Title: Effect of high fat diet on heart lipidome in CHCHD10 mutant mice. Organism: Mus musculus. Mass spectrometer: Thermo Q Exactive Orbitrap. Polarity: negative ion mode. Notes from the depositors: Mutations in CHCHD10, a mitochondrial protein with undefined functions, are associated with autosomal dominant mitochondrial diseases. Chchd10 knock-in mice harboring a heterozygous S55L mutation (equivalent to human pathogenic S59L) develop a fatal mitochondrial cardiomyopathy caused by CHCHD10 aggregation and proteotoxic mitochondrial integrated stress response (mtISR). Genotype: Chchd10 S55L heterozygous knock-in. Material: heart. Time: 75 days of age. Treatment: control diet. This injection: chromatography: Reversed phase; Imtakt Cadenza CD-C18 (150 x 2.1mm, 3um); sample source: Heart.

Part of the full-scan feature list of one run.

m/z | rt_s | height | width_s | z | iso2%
815.5051 | 1027 | 5.8e5 | 14 | 1 | -
912.5365 | 1027 | 2.4e5 | 9 | - | -
829.1930 | 1027 | 2.2e5 | 9 | - | -
207.3972 | 1027 | 1.8e5 | 9 | - | -
958.5338 | 1028 | 2.1e5 | 10 | 1 | -
877.5787 | 1028 | 1.6e5 | 10 | - | -
828.7037 | 1028 | 1.5e5 | 7 | - | -
822.5658 | 1030 | 1.8e5 | 8 | - | -
913.5453 | 1030 | 1.5e5 | 9 | - | -
953.5362 | 1032 | 2.3e5 | 9 | - | -
964.5507 | 1032 | 1.5e5 | 5 | - | -
689.0039 | 1032 | 8.1e4 | 10 | - | -
379.2682 | 1032 | 5.2e4 | 13 | - | -
858.5223 | 1033 | 1.7e5 | 10 | - | -
894.5450 | 1033 | 9.6e4 | 8 | - | -
825.5494 | 1034 | 4.0e5 | 14 | - | -
634.8816 | 1034 | 1.3e5 | 5 | - | -
242.1761 | 1034 | 9.3e4 | 6 | - | -
904.5706 | 1035 | 3.4e5 | 14 | 1 | -
1487.0331 | 1035 | 2.5e5 | 7 | 1 | -
249.9779 | 1035 | 1.5e5 | 5 | - | -
836.4802 | 1035 | 1.2e5 | 6 | 1 | -
954.5413 | 1035 | 1.1e5 | 8 | - | -
738.4533 | 1036 | 4.5e5 | 10 | - | -
801.5034 | 1036 | 4.0e5 | 9 | - | -
738.4199 | 1036 | 2.5e5 | 7 | - | -
822.4709 | 1036 | 2.4e5 | 10 | - | -
881.6021 | 1036 | 2.1e5 | 18 | - | -
874.4826 | 1036 | 1.7e5 | 7 | 1 | -
1544.0880 | 1036 | 1.3e5 | 6 | - | -
946.5795 | 1036 | 1.3e5 | 15 | - | -
824.4883 | 1036 | 1.2e5 | 5 | - | -
231.0871 | 1036 | 5.3e4 | 8 | - | -
1502.0197 | 1037 | 2.4e5 | 8 | 1 | -
868.4655 | 1037 | 2.4e5 | 8 | 1 | -
1443.0881 | 1037 | 1.3e5 | 5 | - | -
752.5246 | 1037 | 1.2e5 | 14 | - | -
689.5581 | 1037 | 1.2e5 | 8 | - | -
923.5744 | 1037 | 1.2e5 | 8 | - | -
895.5798 | 1037 | 1.1e5 | 15 | - | -
1500.0039 | 1038 | 2.1e5 | 6 | 1 | -
849.5017 | 1038 | 1.2e5 | 11 | - | -
1526.0352 | 1040 | 4.0e5 | 7 | 1 | 98
869.5668 | 1040 | 3.9e5 | 14 | - | -
708.4981 | 1040 | 3.9e5 | 10 | 1 | -
1554.0591 | 1040 | 2.8e5 | 11 | - | -
823.4855 | 1040 | 2.4e5 | 8 | - | -
1525.0934 | 1040 | 2.1e5 | 13 | - | -
1558.1085 | 1040 | 1.9e5 | 9 | - | -
739.0273 | 1040 | 1.8e5 | 9 | - | -
925.5931 | 1040 | 1.6e5 | 8 | - | -
967.0189 | 1040 | 1.2e5 | 6 | - | -
904.6083 | 1041 | 4.4e5 | 16 | 1 | -
1575.1183 | 1041 | 3.3e5 | 11 | - | -
696.4975 | 1041 | 3.2e5 | 11 | - | -
1556.0985 | 1041 | 2.9e5 | 9 | - | -
1513.0506 | 1041 | 1.9e5 | 6 | 1 | -
744.5633 | 1042 | 4.7e5 | 10 | 1 | -
842.5468 | 1042 | 4.3e5 | 10 | 1 | -
764.4656 | 1042 | 4.2e5 | 11 | 1 | -
937.5832 | 1042 | 2.9e5 | 10 | 1 | -
848.4843 | 1042 | 2.0e5 | 17 | - | -
761.5525 | 1042 | 1.8e5 | 10 | - | -
900.5002 | 1042 | 9.9e4 | 15 | - | -
1552.0498 | 1043 | 3.0e5 | 8 | 1 | -
763.9749 | 1043 | 1.4e5 | 9 | - | -
326.1872 | 1043 | 6.9e4 | 21 | - | -
213.1469 | 1043 | 5.3e4 | 9 | - | -
561.5233 | 1044 | 3.8e5 | 9 | 1 | -
827.5202 | 1044 | 2.5e5 | 14 | - | -
734.5132 | 1044 | 2.4e5 | 8 | - | -
1598.1170 | 1044 | 1.9e5 | 10 | - | -
1571.1036 | 1044 | 1.6e5 | 13 | - | -
894.4814 | 1045 | 2.2e5 | 10 | 1 | -
828.6582 | 1046 | 3.8e5 | 7 | - | -
1517.1286 | 1046 | 3.4e5 | 8 | 1 | 47
865.5912 | 1046 | 2.9e5 | 11 | - | -
828.4945 | 1046 | 2.7e5 | 11 | - | -
578.5126 | 1046 | 1.4e5 | 9 | - | -
205.6538 | 1046 | 1.3e5 | 8 | - | -
857.6014 | 1048 | 3.9e5 | 14 | - | -
750.5450 | 1048 | 2.4e5 | 6 | - | -
828.5111 | 1048 | 2.0e5 | 7 | - | -
794.5687 | 1049 | 2.0e5 | 20 | - | -
1594.1404 | 1049 | 1.8e5 | 7 | 1 | -
222.0191 | 1049 | 6.0e4 | 7 | - | -
221.8938 | 1050 | 2.9e5 | 10 | - | -
800.5409 | 1050 | 2.3e5 | 11 | - | -
554.4792 | 1050 | 2.2e5 | 5 | - | -
222.1448 | 1050 | 1.5e5 | 9 | - | -
886.8599 | 1050 | 1.1e5 | 9 | - | -
231.9313 | 1051 | 4.1e5 | 41 | - | -
878.5535 | 1051 | 3.6e5 | 9 | 1 | -
887.4495 | 1051 | 2.6e5 | 10 | - | -
760.5515 | 1051 | 2.4e5 | 8 | - | -
898.5716 | 1051 | 1.7e5 | 11 | - | -
214.3301 | 1051 | 4.9e4 | 8 | - | -
922.5772 | 1052 | 2.7e5 | 20 | - | -
905.5694 | 1052 | 1.6e5 | 7 | - | -
971.5288 | 1052 | 1.3e5 | 6 | - | -
